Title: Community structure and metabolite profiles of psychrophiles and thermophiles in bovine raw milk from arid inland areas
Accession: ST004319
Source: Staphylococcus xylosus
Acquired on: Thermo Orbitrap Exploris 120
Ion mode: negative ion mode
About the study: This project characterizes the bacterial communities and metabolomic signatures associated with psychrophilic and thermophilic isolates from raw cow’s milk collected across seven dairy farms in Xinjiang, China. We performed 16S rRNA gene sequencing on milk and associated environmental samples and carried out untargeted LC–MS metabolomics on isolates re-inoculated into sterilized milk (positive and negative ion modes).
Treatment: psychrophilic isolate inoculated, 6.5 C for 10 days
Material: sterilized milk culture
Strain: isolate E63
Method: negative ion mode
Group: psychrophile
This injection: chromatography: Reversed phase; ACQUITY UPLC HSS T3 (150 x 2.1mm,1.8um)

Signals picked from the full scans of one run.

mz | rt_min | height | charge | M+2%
502.3632 | 6.28 | 5.2e4 | - | -
944.5483 | 6.28 | 5.0e4 | - | -
767.5450 | 6.28 | 4.5e4 | - | -
648.4707 | 6.28 | 3.8e4 | - | -
871.1895 | 6.28 | 3.7e4 | - | -
601.3647 | 6.28 | 1.7e5 | - | -
651.1188 | 6.28 | 1.5e5 | - | -
134.8655 | 6.28 | 1.2e5 | - | -
187.0980 | 6.28 | 4.9e4 | - | -
741.5454 | 6.28 | 4.8e4 | - | -
869.6487 | 6.28 | 4.7e4 | - | -
395.2658 | 6.28 | 4.6e4 | - | -
711.4855 | 6.29 | 1.5e5 | - | -
859.1918 | 6.29 | 1.0e5 | - | -
713.4840 | 6.29 | 7.0e4 | - | -
671.0831 | 6.29 | 6.6e4 | - | -
881.5516 | 6.29 | 5.8e4 | - | -
774.5382 | 6.29 | 5.4e4 | - | -
890.1969 | 6.29 | 5.1e4 | - | -
698.5956 | 6.29 | 4.9e4 | - | -
442.1046 | 6.29 | 4.6e4 | - | -
651.0891 | 6.29 | 4.6e4 | - | -
232.9251 | 6.29 | 4.5e4 | - | -
294.0100 | 6.29 | 5.8e4 | - | -
930.5529 | 6.29 | 4.0e4 | - | -
497.0518 | 6.29 | 4.0e4 | - | -
874.6675 | 6.30 | 7.8e4 | - | -
849.6503 | 6.30 | 7.0e4 | - | -
221.0976 | 6.30 | 6.5e4 | - | -
767.1128 | 6.30 | 5.4e4 | - | -
471.1206 | 6.30 | 1.6e5 | - | -
738.5070 | 6.30 | 9.3e4 | - | -
145.9239 | 6.30 | 8.5e4 | - | -
855.6612 | 6.30 | 7.7e4 | - | -
813.4108 | 6.30 | 4.9e4 | - | -
645.3894 | 6.31 | 9.1e4 | - | -
285.2440 | 6.31 | 7.8e4 | - | -
722.5165 | 6.31 | 7.3e4 | - | -
585.1310 | 6.31 | 5.2e4 | - | -
156.9781 | 6.31 | 4.9e4 | - | -
510.1037 | 6.31 | 4.8e4 | - | -
762.1733 | 6.31 | 4.3e4 | - | -
515.1246 | 6.31 | 1.3e5 | 1 | -
811.4106 | 6.31 | 7.7e4 | - | -
403.1281 | 6.32 | 1.6e5 | - | -
159.9395 | 6.32 | 8.3e4 | - | -
307.1922 | 6.32 | 5.3e4 | - | -
954.2096 | 6.32 | 5.3e4 | - | -
820.5655 | 6.32 | 4.8e4 | - | -
632.1714 | 6.32 | 4.8e4 | - | -
397.3694 | 6.32 | 4.2e4 | - | -
765.6209 | 6.32 | 3.0e4 | - | -
721.5137 | 6.32 | 1.6e5 | - | -
812.9882 | 6.32 | 1.5e5 | - | -
923.2047 | 6.32 | 9.5e4 | - | -
612.1171 | 6.32 | 5.4e4 | - | -
353.1979 | 6.32 | 5.4e4 | - | -
142.9292 | 6.32 | 5.2e4 | - | -
717.1244 | 6.32 | 4.7e4 | - | -
744.5540 | 6.32 | 3.9e4 | - | -
930.4800 | 6.33 | 1.8e5 | 1 | -
741.0582 | 6.33 | 1.8e5 | 1 | -
797.0896 | 6.33 | 1.6e5 | 1 | -
715.1311 | 6.33 | 1.4e5 | - | -
825.0843 | 6.33 | 1.3e5 | 1 | -
758.0485 | 6.33 | 9.4e4 | - | -
637.1447 | 6.33 | 5.1e4 | - | -
102.2736 | 6.33 | 4.3e4 | - | -
830.9553 | 6.33 | 1.4e5 | 1 | 62
471.3493 | 6.33 | 6.0e4 | - | -
675.1128 | 6.33 | 5.2e4 | - | -
369.1444 | 6.33 | 4.4e4 | - | -
776.1853 | 6.33 | 4.1e4 | - | -
967.4984 | 6.34 | 1.5e5 | 1 | -
649.1435 | 6.34 | 8.4e4 | - | -
743.1575 | 6.34 | 8.3e4 | - | -
294.2162 | 6.34 | 8.2e4 | - | -
905.5414 | 6.34 | 7.2e4 | - | -
423.2346 | 6.34 | 6.9e4 | - | -
294.8317 | 6.34 | 5.8e4 | - | -
793.1629 | 6.34 | 5.8e4 | - | -
813.9920 | 6.34 | 5.7e4 | - | -
359.0844 | 6.34 | 5.5e4 | - | -
686.4790 | 6.34 | 4.6e4 | - | -
665.1035 | 6.34 | 4.5e4 | - | -
369.3017 | 6.34 | 3.7e4 | - | -
255.0654 | 6.34 | 3.2e4 | - | -
383.0718 | 6.34 | 8.4e4 | - | -
470.9968 | 6.34 | 7.7e4 | - | -
911.1240 | 6.34 | 7.1e4 | - | -
138.0199 | 6.34 | 5.8e4 | - | -
935.1208 | 6.34 | 5.6e4 | - | -
714.1307 | 6.34 | 5.3e4 | - | -
717.5287 | 6.34 | 5.3e4 | - | -
303.2336 | 6.34 | 5.0e4 | - | -
849.5575 | 6.35 | 1.2e5 | 1 | -
373.0457 | 6.35 | 9.4e4 | - | -
869.6502 | 6.35 | 6.7e4 | - | -
639.2839 | 6.35 | 5.2e4 | - | -
930.6096 | 6.35 | 5.1e4 | - | -
730.5778 | 6.35 | 5.0e4 | - | -
348.2760 | 6.35 | 1.3e5 | - | -
712.4892 | 6.35 | 7.6e4 | - | -
239.1294 | 6.35 | 5.7e4 | - | -
122.0000 | 6.35 | 4.5e4 | - | -
765.6210 | 6.35 | 4.4e4 | - | -
890.5406 | 6.35 | 1.0e5 | - | -
857.1753 | 6.35 | 6.6e4 | - | -
481.3654 | 6.35 | 6.1e4 | - | -
855.5981 | 6.35 | 5.7e4 | - | -
299.0270 | 6.35 | 4.7e4 | - | -
910.1221 | 6.36 | 1.5e5 | - | -
779.1433 | 6.36 | 8.6e4 | - | -
856.6075 | 6.36 | 6.3e4 | - | -
182.9890 | 6.36 | 5.4e4 | - | -
889.0976 | 6.36 | 1.6e5 | 1 | -
375.0519 | 6.36 | 1.2e5 | - | -
987.2162 | 6.36 | 8.0e4 | - | -
713.1579 | 6.36 | 7.4e4 | - | -
329.1096 | 6.36 | 6.9e4 | - | -
896.1761 | 6.36 | 6.8e4 | - | -
743.5462 | 6.36 | 6.5e4 | - | -
797.2411 | 6.36 | 6.0e4 | - | -
562.2253 | 6.36 | 5.3e4 | - | -
187.0980 | 6.36 | 4.4e4 | - | -
974.1347 | 6.37 | 1.7e5 | - | -
861.1023 | 6.37 | 1.4e5 | - | -
767.1136 | 6.37 | 5.7e4 | - | -
141.9241 | 6.37 | 5.0e4 | - | -
140.9832 | 6.37 | 4.5e4 | - | -
893.1709 | 6.37 | 8.4e4 | - | -
848.6512 | 6.37 | 7.2e4 | - | -
489.2543 | 6.37 | 7.0e4 | - | -
100.2464 | 6.37 | 6.9e4 | - | -
892.1769 | 6.37 | 6.7e4 | - | -
765.1453 | 6.37 | 5.6e4 | - | -
811.3398 | 6.37 | 4.3e4 | - | -
630.3069 | 6.37 | 4.1e4 | - | -
807.5945 | 6.38 | 7.2e4 | - | -
815.5671 | 6.38 | 4.5e4 | - | -
717.1599 | 6.38 | 3.9e4 | - | -
827.5654 | 6.38 | 6.3e4 | - | -
563.3372 | 6.38 | 5.4e4 | - | -
612.1160 | 6.38 | 5.2e4 | - | -
821.6346 | 6.38 | 4.9e4 | - | -
138.8904 | 6.38 | 4.5e4 | - | -
743.3888 | 6.39 | 7.7e4 | - | -
244.9858 | 6.39 | 4.5e4 | - | -
768.1158 | 6.39 | 3.8e4 | - | -
156.9781 | 6.39 | 5.4e4 | - | -
870.1745 | 6.40 | 1.8e5 | 1 | -
925.1151 | 6.40 | 1.3e5 | 1 | -
701.5340 | 6.40 | 8.0e4 | - | -
648.4704 | 6.40 | 4.9e4 | - | -
820.5679 | 6.40 | 4.6e4 | - | -
953.1101 | 6.40 | 1.7e5 | 1 | -
777.1683 | 6.40 | 1.1e5 | - | -
469.3329 | 6.40 | 9.9e4 | - | -
669.4173 | 6.40 | 7.6e4 | - | -
589.2839 | 6.40 | 5.6e4 | - | -
269.0826 | 6.40 | 4.8e4 | - | -
489.2784 | 6.41 | 1.5e5 | 1 | -
445.0857 | 6.41 | 7.5e4 | - | -
671.0826 | 6.41 | 5.5e4 | - | -
960.1887 | 6.41 | 5.3e4 | - | -
359.0846 | 6.41 | 4.1e4 | - | -
282.2526 | 6.41 | 1.1e5 | - | -
537.0065 | 6.41 | 9.2e4 | - | -
361.3118 | 6.41 | 6.6e4 | - | -
312.9715 | 6.41 | 5.3e4 | - | -
410.2477 | 6.41 | 4.8e4 | - | -
685.4245 | 6.41 | 4.6e4 | - | -
241.0394 | 6.42 | 9.4e4 | - | -
224.0281 | 6.42 | 7.1e4 | - | -
270.2161 | 6.42 | 5.5e4 | - | -
648.3170 | 6.42 | 5.3e4 | - | -
929.6937 | 6.42 | 3.9e4 | - | -
938.2224 | 6.42 | 1.1e5 | - | -
833.6650 | 6.42 | 8.6e4 | - | -
369.1445 | 6.42 | 4.8e4 | - | -
869.6493 | 6.42 | 4.7e4 | - | -
526.0921 | 6.43 | 1.7e5 | - | -
934.1868 | 6.43 | 1.5e5 | 1 | -
501.0710 | 6.43 | 1.3e5 | - | -
439.6482 | 6.43 | 8.2e4 | - | -
579.1442 | 6.43 | 7.7e4 | - | -
847.4765 | 6.43 | 6.3e4 | - | -
411.3850 | 6.43 | 6.0e4 | - | -
527.3188 | 6.43 | 5.9e4 | - | -
674.3975 | 6.43 | 5.4e4 | - | -
651.1193 | 6.43 | 5.0e4 | - | -
753.5457 | 6.43 | 4.8e4 | - | -
645.1874 | 6.43 | 4.8e4 | - | -
497.0518 | 6.43 | 4.1e4 | - | -
616.1430 | 6.43 | 6.4e4 | - | -
907.1703 | 6.43 | 5.9e4 | - | -
101.9121 | 6.43 | 5.7e4 | - | -
121.9999 | 6.43 | 5.1e4 | - | -
681.5099 | 6.43 | 4.4e4 | - | -
727.5067 | 6.44 | 9.3e4 | - | -
841.1800 | 6.44 | 9.1e4 | - | -
842.5920 | 6.44 | 6.6e4 | - | -
927.6879 | 6.44 | 6.4e4 | - | -
954.2091 | 6.44 | 6.0e4 | - | -
675.3935 | 6.44 | 5.6e4 | - | -
663.5073 | 6.44 | 4.8e4 | - | -
371.0666 | 6.44 | 1.1e5 | - | -
715.5132 | 6.44 | 8.1e4 | - | -
782.4473 | 6.44 | 6.1e4 | - | -
187.0980 | 6.44 | 5.1e4 | - | -
742.1491 | 6.45 | 1.2e5 | - | -
649.1433 | 6.45 | 8.5e4 | - | -
527.0930 | 6.45 | 6.6e4 | - | -
182.9888 | 6.45 | 4.6e4 | - | -
153.8689 | 6.45 | 1.5e5 | - | -
649.0224 | 6.45 | 9.0e4 | - | -
424.2214 | 6.45 | 8.5e4 | - | -
349.2419 | 6.45 | 7.7e4 | - | -
601.0193 | 6.45 | 7.0e4 | - | -
797.0898 | 6.45 | 5.3e4 | - | -
369.1749 | 6.45 | 5.3e4 | - | -
412.2501 | 6.46 | 1.9e5 | - | -
726.5042 | 6.46 | 1.9e5 | - | -
701.4818 | 6.46 | 1.7e5 | 1 | -
463.0963 | 6.46 | 1.1e5 | - | -
151.0152 | 6.46 | 8.1e4 | - | -
578.4109 | 6.46 | 7.7e4 | - | -
905.1920 | 6.46 | 6.7e4 | - | -
638.4372 | 6.46 | 5.7e4 | - | -
730.5782 | 6.46 | 5.5e4 | - | -
528.1830 | 6.46 | 5.0e4 | - | -
447.0842 | 6.46 | 1.7e5 | - | -
328.1139 | 6.46 | 1.3e5 | - | -
685.4454 | 6.46 | 1.1e5 | - | -
712.4614 | 6.46 | 1.0e5 | - | -
599.0213 | 6.46 | 8.8e4 | - | -
715.1307 | 6.46 | 8.8e4 | - | -
803.5656 | 6.46 | 8.7e4 | - | -
781.4440 | 6.46 | 8.2e4 | - | -
711.5207 | 6.46 | 7.6e4 | - | -
855.5973 | 6.46 | 6.6e4 | - | -
767.4040 | 6.46 | 6.3e4 | - | -
299.2022 | 6.46 | 6.0e4 | - | -
100.9612 | 6.46 | 4.3e4 | - | -
245.0976 | 6.46 | 9.7e4 | - | -
900.5569 | 6.46 | 7.3e4 | - | -
828.1643 | 6.46 | 7.1e4 | - | -
449.3316 | 6.46 | 7.0e4 | - | -
823.5823 | 6.46 | 6.6e4 | - | -
257.0976 | 6.46 | 6.2e4 | - | -
540.8914 | 6.46 | 5.9e4 | - | -
960.1882 | 6.46 | 4.2e4 | - | -
901.5554 | 6.47 | 8.3e4 | - | -
445.2440 | 6.47 | 5.6e4 | - | -
303.2335 | 6.47 | 4.0e4 | - | -
801.4098 | 6.47 | 1.9e5 | 1 | -
814.5620 | 6.47 | 9.4e4 | - | -
889.0975 | 6.47 | 8.2e4 | - | -
366.2442 | 6.47 | 7.6e4 | - | -
493.3390 | 6.47 | 6.8e4 | - | -
509.1706 | 6.47 | 6.0e4 | - | -
384.3569 | 6.47 | 5.3e4 | - | -
278.2212 | 6.47 | 4.4e4 | - | -
899.5548 | 6.48 | 1.9e5 | - | -
806.1619 | 6.48 | 1.2e5 | - | -
861.1022 | 6.48 | 8.7e4 | - | -
355.2283 | 6.48 | 8.4e4 | - | -
475.3448 | 6.48 | 6.4e4 | - | -
405.2686 | 6.48 | 4.5e4 | - | -
107.2476 | 6.48 | 1.4e5 | - | -
669.0869 | 6.48 | 5.5e4 | - | -
675.1133 | 6.48 | 4.9e4 | - | -
645.1875 | 6.48 | 4.2e4 | - | -
713.1580 | 6.49 | 1.1e5 | - | -
100.2464 | 6.49 | 9.7e4 | - | -
372.1588 | 6.49 | 9.0e4 | - | -
382.3412 | 6.49 | 6.0e4 | - | -
517.3545 | 6.49 | 5.5e4 | - | -
779.1429 | 6.49 | 5.0e4 | - | -
250.1453 | 6.49 | 4.2e4 | - | -
588.1271 | 6.49 | 1.3e5 | - | -
262.1818 | 6.49 | 8.0e4 | - | -
244.9859 | 6.49 | 6.1e4 | - | -
712.6107 | 6.49 | 3.8e4 | - | -
614.3053 | 6.50 | 1.1e5 | - | -
953.1109 | 6.50 | 9.7e4 | - | -
843.1563 | 6.50 | 5.8e4 | - | -
769.1146 | 6.50 | 5.1e4 | - | -
410.2064 | 6.50 | 4.5e4 | - | -
925.1152 | 6.50 | 1.1e5 | - | -
871.1825 | 6.50 | 6.0e4 | - | -
328.2945 | 6.50 | 5.4e4 | - | -
100.9613 | 6.50 | 5.0e4 | - | -
587.2864 | 6.51 | 1.1e5 | - | -
426.2011 | 6.51 | 9.7e4 | - | -
622.4376 | 6.51 | 9.4e4 | - | -
107.3591 | 6.51 | 9.1e4 | - | -
638.4372 | 6.51 | 8.2e4 | - | -
623.2581 | 6.51 | 5.8e4 | - | -
647.1581 | 6.51 | 5.7e4 | - | -
681.5101 | 6.51 | 5.2e4 | - | -
966.2828 | 6.51 | 4.7e4 | - | -
658.3683 | 6.51 | 4.6e4 | - | -
283.2284 | 6.51 | 7.2e4 | - | -
706.5038 | 6.51 | 6.6e4 | - | -
870.1748 | 6.52 | 1.2e5 | - | -
697.4820 | 6.52 | 5.9e4 | - | -
708.1506 | 6.52 | 4.6e4 | - | -
527.3163 | 6.52 | 4.3e4 | - | -
775.0505 | 6.52 | 1.3e5 | - | -
497.3160 | 6.52 | 1.1e5 | - | -
273.0927 | 6.52 | 6.8e4 | - | -
584.3007 | 6.52 | 5.9e4 | - | -
719.2462 | 6.52 | 5.4e4 | - | -
930.6091 | 6.52 | 4.2e4 | - | -
777.1677 | 6.53 | 1.2e5 | - | -
293.2127 | 6.53 | 9.3e4 | - | -
989.1270 | 6.53 | 7.7e4 | - | -
714.1303 | 6.53 | 5.5e4 | - | -
824.5793 | 6.53 | 4.8e4 | - | -
733.3629 | 6.53 | 4.7e4 | - | -
545.3282 | 6.53 | 4.4e4 | - | -
411.3852 | 6.53 | 4.2e4 | - | -
300.2633 | 6.53 | 3.9e4 | - | -
934.1864 | 6.53 | 1.4e5 | - | -
907.1687 | 6.53 | 6.6e4 | - | -
123.9024 | 6.53 | 6.6e4 | - | -
403.3071 | 6.53 | 6.3e4 | - | -
349.2418 | 6.53 | 6.2e4 | - | -
383.0717 | 6.53 | 5.9e4 | - | -
849.6507 | 6.53 | 5.3e4 | - | -
504.3999 | 6.54 | 1.6e5 | - | -
841.1812 | 6.54 | 1.4e5 | - | -
241.0394 | 6.54 | 6.9e4 | - | -
600.1502 | 6.54 | 6.4e4 | - | -
571.1130 | 6.54 | 5.9e4 | - | -
445.0858 | 6.54 | 8.0e4 | - | -
827.5659 | 6.54 | 7.5e4 | - | -
101.9122 | 6.54 | 7.1e4 | - | -
225.0256 | 6.54 | 6.9e4 | - | -
224.0282 | 6.54 | 6.7e4 | - | -
179.0565 | 6.54 | 6.4e4 | - | -
675.3942 | 6.54 | 4.6e4 | - | -
578.4109 | 6.55 | 1.5e5 | 1 | -
837.0674 | 6.55 | 1.4e5 | - | -
839.0625 | 6.55 | 1.0e5 | - | -
138.8904 | 6.55 | 6.4e4 | - | -
985.2013 | 6.55 | 5.1e4 | - | -
701.4170 | 6.55 | 4.6e4 | - | -
327.2911 | 6.55 | 1.7e5 | - | -
589.1240 | 6.55 | 1.6e5 | - | -
620.4225 | 6.55 | 1.3e5 | - | -
548.4000 | 6.55 | 1.1e5 | - | -
541.3423 | 6.55 | 8.7e4 | - | -
767.1140 | 6.55 | 6.4e4 | - | -
589.2846 | 6.55 | 6.1e4 | - | -
125.9292 | 6.55 | 5.8e4 | - | -
405.2687 | 6.56 | 4.9e4 | - | -
379.3219 | 6.56 | 4.5e4 | - | -
531.4463 | 6.56 | 7.5e4 | - | -
772.5588 | 6.56 | 6.3e4 | - | -
563.2232 | 6.56 | 5.2e4 | - | -
697.3863 | 6.56 | 5.2e4 | - | -
441.2042 | 6.57 | 1.3e5 | - | -
307.1230 | 6.57 | 9.2e4 | - | -
674.1119 | 6.57 | 8.8e4 | - | -
109.0248 | 6.57 | 6.2e4 | - | -
971.1809 | 6.57 | 6.2e4 | - | -
406.3077 | 6.57 | 5.6e4 | - | -
905.1931 | 6.57 | 1.4e5 | 1 | -
529.1434 | 6.57 | 1.3e5 | - | -
903.0759 | 6.57 | 7.0e4 | - | -
121.0298 | 6.57 | 6.6e4 | - | -
525.2001 | 6.57 | 5.6e4 | - | -
714.1301 | 6.57 | 4.9e4 | - | -
477.3052 | 6.58 | 1.5e5 | - | -
901.0831 | 6.58 | 1.5e5 | - | -
471.1736 | 6.58 | 1.3e5 | - | -
669.0866 | 6.58 | 4.9e4 | - | -
576.3958 | 6.58 | 1.5e5 | - | -
256.2368 | 6.58 | 1.1e5 | - | -
600.3153 | 6.58 | 5.9e4 | - | -
493.3387 | 6.58 | 5.7e4 | - | -
469.3337 | 6.59 | 6.4e4 | - | -
861.5514 | 6.59 | 5.8e4 | - | -
311.2963 | 6.59 | 4.6e4 | - | -
359.0846 | 6.59 | 3.8e4 | - | -
969.2058 | 6.59 | 1.5e5 | - | -
965.0878 | 6.59 | 9.5e4 | - | -
562.4162 | 6.59 | 8.3e4 | - | -
886.1666 | 6.59 | 8.2e4 | - | -
296.2319 | 6.59 | 8.1e4 | - | -
389.0773 | 6.60 | 5.7e4 | - | -
297.0479 | 6.60 | 1.8e5 | - | -
592.4268 | 6.60 | 7.4e4 | - | -
439.4164 | 6.60 | 7.3e4 | - | -
846.6855 | 6.60 | 7.3e4 | - | -
605.3385 | 6.60 | 6.3e4 | - | -
649.0907 | 6.61 | 1.6e5 | - | -
544.2812 | 6.61 | 8.9e4 | - | -
